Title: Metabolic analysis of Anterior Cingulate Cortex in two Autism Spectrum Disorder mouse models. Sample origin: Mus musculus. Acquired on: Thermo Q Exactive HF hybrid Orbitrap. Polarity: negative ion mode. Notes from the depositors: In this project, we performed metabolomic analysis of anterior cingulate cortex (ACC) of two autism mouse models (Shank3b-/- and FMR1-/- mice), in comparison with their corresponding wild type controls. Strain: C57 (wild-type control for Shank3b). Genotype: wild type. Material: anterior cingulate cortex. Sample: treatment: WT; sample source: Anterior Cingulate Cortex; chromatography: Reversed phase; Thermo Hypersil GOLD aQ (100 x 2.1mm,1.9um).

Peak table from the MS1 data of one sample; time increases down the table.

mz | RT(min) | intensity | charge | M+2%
165.0413 | 15.29 | 1.8e5 | - | -
670.4568 | 15.29 | 1.6e5 | - | -
949.5282 | 15.29 | 1.5e5 | - | -
140.9310 | 15.29 | 1.1e5 | - | -
283.2349 | 15.31 | 8.5e5 | - | -
437.2684 | 15.31 | 8.2e5 | 1 | -
284.7150 | 15.31 | 6.0e5 | - | -
598.3745 | 15.31 | 4.4e5 | 1 | -
763.3273 | 15.31 | 2.7e5 | - | -
568.3624 | 15.31 | 2.4e5 | - | -
281.8332 | 15.31 | 2.4e5 | - | -
622.3733 | 15.31 | 2.0e5 | - | -
383.2965 | 15.31 | 1.6e5 | - | -
571.4947 | 15.32 | 8.5e5 | 1 | -
459.2274 | 15.32 | 7.6e5 | - | -
508.3416 | 15.32 | 6.1e5 | 1 | -
281.8255 | 15.32 | 5.4e5 | - | -
461.2239 | 15.32 | 4.2e5 | - | -
804.5768 | 15.32 | 3.4e5 | 1 | -
393.2683 | 15.32 | 2.9e5 | - | -
684.4764 | 15.32 | 2.5e5 | 1 | -
654.3083 | 15.32 | 2.5e5 | - | -
810.5022 | 15.32 | 2.5e5 | 1 | 51
402.3085 | 15.32 | 2.4e5 | - | -
570.4972 | 15.32 | 2.1e5 | - | -
433.2594 | 15.32 | 2.0e5 | - | -
437.1984 | 15.32 | 1.7e5 | - | -
944.4721 | 15.32 | 1.6e5 | - | -
105.0175 | 15.32 | 1.5e5 | - | -
145.5956 | 15.32 | 1.5e5 | - | -
790.1338 | 15.32 | 1.2e5 | - | -
297.0472 | 15.32 | 1.1e5 | - | -
235.9802 | 15.32 | 1.1e5 | - | -
419.2278 | 15.32 | 1.0e5 | - | -
831.6781 | 15.33 | 1.2e6 | 1 | 32
337.2736 | 15.33 | 9.7e5 | 1 | -
589.5191 | 15.33 | 9.0e5 | 1 | -
619.4806 | 15.33 | 7.2e5 | 1 | -
460.2258 | 15.33 | 6.4e5 | - | -
766.5414 | 15.33 | 6.3e5 | 1 | -
909.6564 | 15.33 | 5.4e5 | 1 | 29
344.2861 | 15.33 | 4.8e5 | - | -
284.9334 | 15.33 | 4.3e5 | - | -
403.3054 | 15.33 | 4.0e5 | - | -
605.4644 | 15.33 | 2.6e5 | - | -
1096.7905 | 15.33 | 2.5e5 | - | -
872.5412 | 15.33 | 2.1e5 | 1 | -
381.2627 | 15.33 | 1.8e5 | - | -
683.4770 | 15.33 | 1.7e5 | - | -
530.3261 | 15.33 | 1.6e5 | - | -
432.2301 | 15.33 | 1.3e5 | - | -
267.0145 | 15.33 | 1.2e5 | - | -
265.1259 | 15.33 | 1.2e5 | - | -
837.5507 | 15.33 | 1.1e5 | - | -
162.9346 | 15.33 | 1.1e5 | - | -
284.9255 | 15.35 | 6.1e5 | - | -
677.5049 | 15.35 | 3.7e5 | - | -
745.3712 | 15.35 | 3.2e5 | - | -
387.2965 | 15.35 | 2.1e5 | - | -
197.6355 | 15.35 | 2.0e5 | - | -
848.8087 | 15.35 | 1.6e5 | - | -
197.6411 | 15.35 | 1.4e5 | - | -
132.9430 | 15.35 | 1.3e5 | - | -
213.1866 | 15.35 | 1.1e5 | - | -
197.8867 | 15.35 | 1.1e5 | - | -
193.0157 | 15.35 | 1.1e5 | - | -
110.9761 | 15.35 | 1.1e5 | - | -
890.4674 | 15.36 | 6.5e5 | 1 | 19
302.2937 | 15.36 | 2.9e5 | - | -
529.2809 | 15.36 | 1.8e5 | - | -
427.3224 | 15.36 | 1.8e5 | - | -
983.5465 | 15.36 | 1.7e5 | - | -
451.2553 | 15.36 | 1.5e5 | - | -
464.3156 | 15.38 | 1.1e6 | 1 | -
115.9440 | 15.38 | 3.3e5 | - | -
888.5369 | 15.38 | 1.4e5 | - | -
132.9006 | 15.38 | 1.3e5 | - | -
399.3123 | 15.39 | 7.0e5 | 1 | -
265.2542 | 15.39 | 5.9e5 | - | -
936.5798 | 15.39 | 1.3e5 | 1 | -
454.2560 | 15.41 | 6.0e5 | - | -
585.1993 | 15.41 | 4.4e5 | 1 | -
912.6171 | 15.41 | 1.5e5 | 1 | -
608.3960 | 15.43 | 4.0e5 | - | -
485.2738 | 15.43 | 3.8e5 | 1 | -
115.9256 | 15.43 | 1.9e5 | - | -
854.5211 | 15.43 | 1.3e5 | - | -
610.5420 | 15.43 | 1.0e5 | - | -
415.3053 | 15.44 | 4.3e5 | 1 | -
696.4896 | 15.44 | 3.2e5 | 1 | -
311.2966 | 15.44 | 2.6e5 | - | -
391.2839 | 15.44 | 2.6e5 | - | -
857.6937 | 15.44 | 2.2e5 | 1 | -
414.3091 | 15.44 | 2.1e5 | - | -
455.2514 | 15.44 | 2.1e5 | - | -
371.2978 | 15.44 | 1.8e5 | - | -
600.5137 | 15.44 | 1.4e5 | - | -
363.2892 | 15.46 | 1.6e5 | - | -
409.2064 | 15.46 | 1.6e5 | - | -
457.2273 | 15.47 | 1.7e5 | - | -
429.3404 | 15.47 | 1.4e5 | - | -
115.8995 | 15.49 | 2.7e5 | - | -
806.5001 | 15.49 | 1.4e5 | - | -
368.3176 | 15.51 | 1.1e5 | - | -
842.5944 | 15.52 | 1.1e6 | 1 | -
786.5046 | 15.53 | 1.6e5 | 1 | -
854.5946 | 15.53 | 1.5e5 | 1 | -
858.5872 | 15.53 | 1.2e5 | 1 | -
809.9417 | 15.53 | 1.1e5 | 2 | -
779.9312 | 15.53 | 1.0e5 | 2 | -
208.9220 | 15.56 | 1.5e5 | - | -
836.5460 | 15.58 | 2.1e5 | - | -
387.1480 | 15.58 | 1.1e5 | - | -
316.7798 | 15.58 | 1.1e5 | - | -
335.2965 | 15.60 | 9.3e5 | 1 | -
297.2806 | 15.60 | 6.5e5 | 1 | -
804.6151 | 15.60 | 4.1e5 | - | -
163.8408 | 15.60 | 2.1e5 | - | -
165.8378 | 15.60 | 1.9e5 | - | -
764.3291 | 15.60 | 1.6e5 | - | -
888.6263 | 15.61 | 4.7e5 | - | -
736.5756 | 15.61 | 2.4e5 | 1 | -
724.5313 | 15.61 | 1.9e5 | 1 | -
746.3733 | 15.61 | 1.7e5 | - | -
812.5473 | 15.61 | 1.5e5 | 1 | -
890.6347 | 15.61 | 1.1e5 | - | -
912.5760 | 15.63 | 5.0e5 | 1 | 28
882.5298 | 15.63 | 4.0e5 | - | -
862.5634 | 15.64 | 2.7e5 | 1 | -
310.2758 | 15.64 | 2.2e5 | - | -
848.5707 | 15.64 | 1.1e5 | 1 | -
889.6295 | 15.66 | 2.6e5 | - | -
252.9290 | 15.66 | 1.1e5 | - | -
794.5001 | 15.66 | 1.1e5 | - | -
736.5315 | 15.66 | 1.1e5 | - | -
769.5050 | 15.67 | 7.3e5 | 1 | -
773.5865 | 15.67 | 1.3e5 | 1 | -
119.9248 | 15.67 | 1.1e5 | - | -
323.2963 | 15.71 | 2.0e5 | - | -
866.4674 | 15.72 | 3.3e5 | 1 | 27
864.5388 | 15.72 | 1.9e5 | 1 | -
191.6355 | 15.72 | 1.7e5 | - | -
848.5432 | 15.72 | 1.1e5 | 1 | -
687.4048 | 15.74 | 8.2e5 | 1 | -
361.3121 | 15.75 | 1.3e5 | - | -
832.5154 | 15.77 | 4.4e5 | 1 | -
858.6684 | 15.77 | 1.5e5 | - | -
817.6456 | 15.77 | 1.3e5 | - | -
798.6488 | 15.78 | 2.8e5 | 1 | -
826.5996 | 15.78 | 1.7e5 | 1 | -
872.5708 | 15.78 | 1.6e5 | 1 | -
302.2890 | 15.78 | 1.0e5 | - | -
801.9445 | 15.80 | 4.7e5 | 2 | -
401.3280 | 15.80 | 1.3e5 | - | -
267.2699 | 15.80 | 1.1e5 | - | -
838.5637 | 15.82 | 5.4e5 | - | -
805.6120 | 15.82 | 4.8e5 | 1 | -
772.4358 | 15.82 | 3.0e5 | 2 | -
644.5041 | 15.83 | 5.6e5 | 1 | -
435.1341 | 15.83 | 1.6e5 | - | -
861.5460 | 15.83 | 1.5e5 | - | -
647.3316 | 15.85 | 3.3e5 | - | -
765.5703 | 15.85 | 1.2e5 | - | -
691.3384 | 15.85 | 1.1e5 | 1 | -
771.9332 | 15.87 | 3.7e5 | - | -
715.5765 | 15.87 | 1.3e5 | 1 | -
839.5657 | 15.88 | 3.2e5 | - | -
115.9231 | 15.88 | 2.6e5 | - | -
874.5805 | 15.88 | 2.1e5 | - | -
1256.9322 | 15.88 | 1.5e5 | - | -
718.5413 | 15.90 | 4.0e5 | - | -
733.5604 | 15.90 | 1.2e5 | - | -
647.4675 | 15.91 | 9.3e5 | 1 | 8
888.5778 | 15.91 | 3.4e5 | 1 | 46
906.5720 | 15.91 | 2.1e5 | 1 | -
706.4810 | 15.91 | 1.5e5 | 1 | -
729.4716 | 15.91 | 1.4e5 | - | -
778.5629 | 15.93 | 5.7e5 | 1 | 12
864.5083 | 15.93 | 4.4e5 | - | -
198.1445 | 15.93 | 2.8e5 | - | -
822.6154 | 15.93 | 2.6e5 | - | -
795.5224 | 15.93 | 1.7e5 | 1 | -
830.5937 | 15.93 | 1.6e5 | - | -
842.5567 | 15.93 | 1.3e5 | - | -
768.5333 | 15.95 | 3.4e5 | - | -
732.5573 | 15.95 | 2.7e5 | - | -
719.5444 | 15.95 | 2.0e5 | - | -
431.2192 | 15.95 | 1.3e5 | - | -
198.3955 | 15.95 | 1.3e5 | - | -
822.5410 | 15.95 | 1.1e5 | - | -
770.5321 | 15.96 | 1.4e5 | - | -
908.6060 | 15.98 | 4.5e5 | 1 | 18
465.3074 | 15.98 | 2.9e5 | 1 | -
648.3326 | 15.98 | 2.2e5 | - | -
465.3411 | 15.98 | 1.3e5 | - | -
869.6138 | 15.99 | 7.6e5 | 1 | -
878.5943 | 15.99 | 1.2e5 | - | -
896.6431 | 16.01 | 1.5e5 | 1 | -
1089.9810 | 16.03 | 1.3e5 | 2 | -
788.5475 | 16.04 | 7.9e5 | - | -
931.4966 | 16.04 | 2.7e5 | 2 | -
807.5517 | 16.04 | 1.2e5 | - | -
336.3279 | 16.06 | 6.8e5 | 1 | -
115.9231 | 16.07 | 2.5e5 | - | -
725.3085 | 16.07 | 2.0e5 | 1 | -
115.9439 | 16.07 | 2.0e5 | - | -
757.3348 | 16.09 | 8.6e5 | 1 | 31
473.1531 | 16.09 | 4.9e5 | - | -
665.3949 | 16.09 | 2.7e5 | 1 | 44
916.5936 | 16.09 | 2.5e5 | 1 | -
723.4190 | 16.09 | 1.9e5 | 1 | 35
818.7099 | 16.09 | 1.4e5 | - | -
765.3248 | 16.09 | 1.2e5 | 1 | -
739.3956 | 16.09 | 1.2e5 | - | -
784.4016 | 16.09 | 1.0e5 | - | -
862.4351 | 16.11 | 3.0e5 | 1 | -
661.3596 | 16.11 | 3.0e5 | 1 | 42
168.9635 | 16.11 | 2.3e5 | - | -
182.9791 | 16.11 | 2.0e5 | - | -
759.3886 | 16.11 | 1.6e5 | 1 | 46
679.4093 | 16.11 | 1.4e5 | 1 | -
394.2337 | 16.11 | 1.3e5 | - | -
822.5307 | 16.11 | 1.0e5 | - | -
605.4284 | 16.12 | 6.3e5 | - | -
818.6842 | 16.12 | 3.3e5 | 1 | -
239.0602 | 16.12 | 2.1e5 | - | -
621.4427 | 16.12 | 2.1e5 | 1 | -
363.3276 | 16.12 | 2.0e5 | - | -
200.9896 | 16.12 | 1.8e5 | - | -
671.3877 | 16.12 | 1.7e5 | 1 | 49
688.3758 | 16.12 | 1.6e5 | 1 | -
325.3120 | 16.12 | 1.5e5 | - | -
441.2173 | 16.12 | 1.3e5 | - | -
215.0053 | 16.12 | 1.3e5 | - | -
744.5570 | 16.14 | 8.8e5 | 1 | 15
778.5790 | 16.14 | 7.8e5 | 1 | -
487.1688 | 16.14 | 6.9e5 | 1 | 17
699.4197 | 16.14 | 6.7e5 | - | -
700.3674 | 16.14 | 4.2e5 | - | -
697.4223 | 16.14 | 3.2e5 | 1 | -
349.2242 | 16.14 | 3.2e5 | 1 | -
864.5779 | 16.14 | 2.5e5 | - | -
232.0049 | 16.14 | 1.9e5 | - | -
728.5268 | 16.14 | 1.7e5 | - | -
183.0303 | 16.14 | 1.5e5 | - | -
757.4420 | 16.14 | 1.4e5 | - | -
925.5781 | 16.14 | 1.4e5 | 1 | -
1003.5562 | 16.14 | 1.4e5 | 1 | -
151.8570 | 16.14 | 1.2e5 | - | -
1433.0615 | 16.14 | 1.2e5 | 1 | -
419.3027 | 16.14 | 1.1e5 | - | -
804.5783 | 16.15 | 1.2e6 | 1 | 14
699.4987 | 16.15 | 7.9e5 | 1 | -
758.5727 | 16.15 | 6.9e5 | 1 | 12
204.6482 | 16.15 | 6.5e5 | 2 | -
337.2043 | 16.15 | 6.4e5 | - | -
911.6164 | 16.15 | 5.5e5 | 1 | 40
890.5252 | 16.15 | 5.3e5 | 1 | -
900.5980 | 16.15 | 4.1e5 | 1 | -
653.4135 | 16.15 | 3.2e5 | 1 | 24
204.8992 | 16.15 | 3.1e5 | - | -
204.6543 | 16.15 | 2.3e5 | - | -
501.1842 | 16.15 | 1.9e5 | - | -
971.5822 | 16.15 | 1.6e5 | 1 | 57
833.6409 | 16.15 | 1.6e5 | - | -
714.3806 | 16.15 | 1.6e5 | - | -
260.9564 | 16.15 | 1.5e5 | - | -
201.9579 | 16.15 | 1.4e5 | - | -
995.5541 | 16.15 | 1.4e5 | 1 | -
856.6092 | 16.15 | 1.4e5 | - | -
204.9054 | 16.15 | 1.0e5 | - | -
593.4109 | 16.17 | 5.9e5 | 1 | 16
685.3533 | 16.17 | 4.6e5 | 1 | 27
561.4207 | 16.17 | 4.3e5 | 1 | -
596.5273 | 16.17 | 2.9e5 | 1 | -
536.5059 | 16.17 | 2.5e5 | 1 | -
732.4955 | 16.17 | 2.4e5 | 1 | -
259.9997 | 16.17 | 1.8e5 | - | -
635.4578 | 16.17 | 1.3e5 | - | -
851.5955 | 16.18 | 9.6e5 | 1 | 37
699.3660 | 16.18 | 7.0e5 | - | -
794.5482 | 16.18 | 5.5e5 | 1 | 44
874.4718 | 16.18 | 4.0e5 | 1 | -
789.5517 | 16.18 | 3.7e5 | - | -
700.4213 | 16.18 | 3.5e5 | 1 | -
806.5484 | 16.18 | 2.4e5 | - | -
990.5424 | 16.18 | 2.4e5 | 1 | -
983.5478 | 16.18 | 2.1e5 | - | -
479.3572 | 16.18 | 1.3e5 | - | -
994.5546 | 16.18 | 1.2e5 | - | -
911.5621 | 16.20 | 3.0e5 | - | -
713.3792 | 16.20 | 2.5e5 | - | -
824.6633 | 16.20 | 2.4e5 | - | -
773.6184 | 16.20 | 2.3e5 | 1 | 40
591.4135 | 16.20 | 1.8e5 | 1 | -
604.4315 | 16.20 | 1.6e5 | - | -
865.6139 | 16.20 | 1.3e5 | 1 | 53
619.4445 | 16.20 | 1.3e5 | - | -
338.2079 | 16.20 | 1.3e5 | - | -
302.2911 | 16.20 | 1.3e5 | - | -
819.6691 | 16.20 | 1.2e5 | - | -
606.4303 | 16.22 | 3.1e5 | - | -
701.3659 | 16.22 | 2.1e5 | 1 | -
274.9723 | 16.22 | 2.0e5 | - | -
884.6821 | 16.22 | 1.3e5 | - | -
457.2348 | 16.22 | 1.1e5 | - | -
711.4374 | 16.22 | 1.1e5 | - | -
838.5353 | 16.23 | 2.2e5 | - | -
818.1895 | 16.23 | 1.7e5 | - | -
392.2351 | 16.23 | 1.4e5 | - | -
706.6363 | 16.23 | 1.4e5 | 1 | -
312.2913 | 16.23 | 1.2e5 | - | -
989.5400 | 16.25 | 2.6e5 | - | -
755.4868 | 16.25 | 2.3e5 | - | -
932.5878 | 16.25 | 2.2e5 | 1 | -
115.8995 | 16.25 | 1.7e5 | - | -
825.6687 | 16.25 | 1.4e5 | - | -
832.3235 | 16.25 | 1.2e5 | - | -
646.6149 | 16.25 | 1.1e5 | - | -
862.6197 | 16.26 | 6.0e5 | 1 | 18
854.5956 | 16.26 | 2.8e5 | 1 | -
351.3273 | 16.26 | 2.2e5 | - | -
379.2154 | 16.28 | 2.7e5 | - | -
771.3505 | 16.28 | 1.6e5 | 1 | -
1062.5266 | 16.30 | 1.4e5 | - | -
839.5652 | 16.30 | 1.1e5 | - | -
884.6044 | 16.31 | 8.0e5 | 1 | 18
181.0350 | 16.31 | 2.4e5 | - | -
822.5733 | 16.31 | 1.1e5 | - | -
800.4564 | 16.31 | 1.1e5 | - | -
728.5623 | 16.34 | 8.4e5 | 1 | 12
985.5484 | 16.34 | 1.2e5 | - | -
313.0792 | 16.36 | 1.3e5 | - | -
814.5631 | 16.36 | 1.3e5 | - | -
940.5398 | 16.36 | 1.1e5 | - | -
856.5672 | 16.36 | 1.1e5 | - | -
694.4737 | 16.38 | 6.8e5 | 1 | 18
841.5048 | 16.38 | 4.3e5 | 1 | -
598.4987 | 16.38 | 4.0e5 | 1 | 36
588.5184 | 16.38 | 3.4e5 | 1 | -
608.5261 | 16.38 | 2.1e5 | 1 | -
662.4483 | 16.38 | 1.7e5 | 1 | -
721.5051 | 16.38 | 1.5e5 | 1 | -
587.5222 | 16.38 | 1.2e5 | - | -
625.5178 | 16.39 | 2.0e5 | 1 | -
115.8982 | 16.39 | 2.0e5 | - | -
984.5493 | 16.41 | 1.8e5 | - | -
708.6849 | 16.41 | 1.7e5 | - | -
909.5524 | 16.41 | 1.3e5 | 1 | -
714.5101 | 16.42 | 2.0e5 | 1 | -
435.1341 | 16.42 | 1.2e5 | - | -
339.3275 | 16.44 | 6.5e5 | 1 | -
1091.9904 | 16.44 | 3.8e5 | 2 | -
649.5544 | 16.44 | 3.2e5 | 1 | -
788.5467 | 16.44 | 2.6e5 | 1 | -
742.5858 | 16.44 | 2.1e5 | - | -
1063.5286 | 16.44 | 1.8e5 | - | -
817.5052 | 16.44 | 1.5e5 | - | -
648.3323 | 16.44 | 1.2e5 | 1 | -
776.5623 | 16.46 | 8.3e5 | 1 | -
761.5834 | 16.46 | 3.6e5 | 1 | -
768.5584 | 16.46 | 2.9e5 | 1 | 27
701.5091 | 16.46 | 1.1e5 | - | -
610.4011 | 16.46 | 1.1e5 | - | -
764.5489 | 16.47 | 6.1e5 | 1 | -
826.6801 | 16.47 | 1.6e5 | - | -
903.4665 | 16.47 | 1.1e5 | 2 | -
167.0193 | 16.49 | 1.7e5 | - | -
1063.0291 | 16.49 | 1.5e5 | - | -
850.4742 | 16.49 | 1.0e5 | - | -
934.4575 | 16.50 | 1.1e5 | - | -
880.5734 | 16.52 | 9.2e5 | 1 | 18
860.6047 | 16.52 | 5.6e5 | 1 | -
840.5347 | 16.52 | 1.3e5 | - | -
936.5089 | 16.52 | 1.1e5 | - | -
1091.4899 | 16.53 | 4.1e5 | - | -
850.5636 | 16.53 | 1.9e5 | - | -
115.9232 | 16.53 | 1.9e5 | - | -
1092.9930 | 16.53 | 1.6e5 | - | -
708.3510 | 16.53 | 1.3e5 | - | -
786.5321 | 16.55 | 3.0e5 | - | -
702.5468 | 16.55 | 1.9e5 | 1 | -
343.1409 | 16.55 | 1.4e5 | - | -
365.3430 | 16.57 | 6.7e5 | 1 | -
445.2405 | 16.58 | 1.1e5 | - | -
917.9821 | 16.60 | 1.0e6 | 1 | -
118.9246 | 16.60 | 4.2e5 | - | -
951.4712 | 16.61 | 5.6e5 | 1 | 28
918.4843 | 16.61 | 5.1e5 | 1 | -
856.5134 | 16.61 | 4.1e5 | 1 | -
760.5162 | 16.61 | 3.4e5 | 1 | -
787.5367 | 16.61 | 1.5e5 | - | -
844.5173 | 16.61 | 1.3e5 | 1 | -
872.6416 | 16.61 | 1.2e5 | 1 | -
810.5316 | 16.63 | 2.5e5 | 1 | -
950.4728 | 16.63 | 2.3e5 | - | -
797.5355 | 16.63 | 1.5e5 | - | -
878.5000 | 16.63 | 1.4e5 | 1 | -
675.5698 | 16.63 | 1.2e5 | - | -
895.6300 | 16.63 | 1.2e5 | - | -
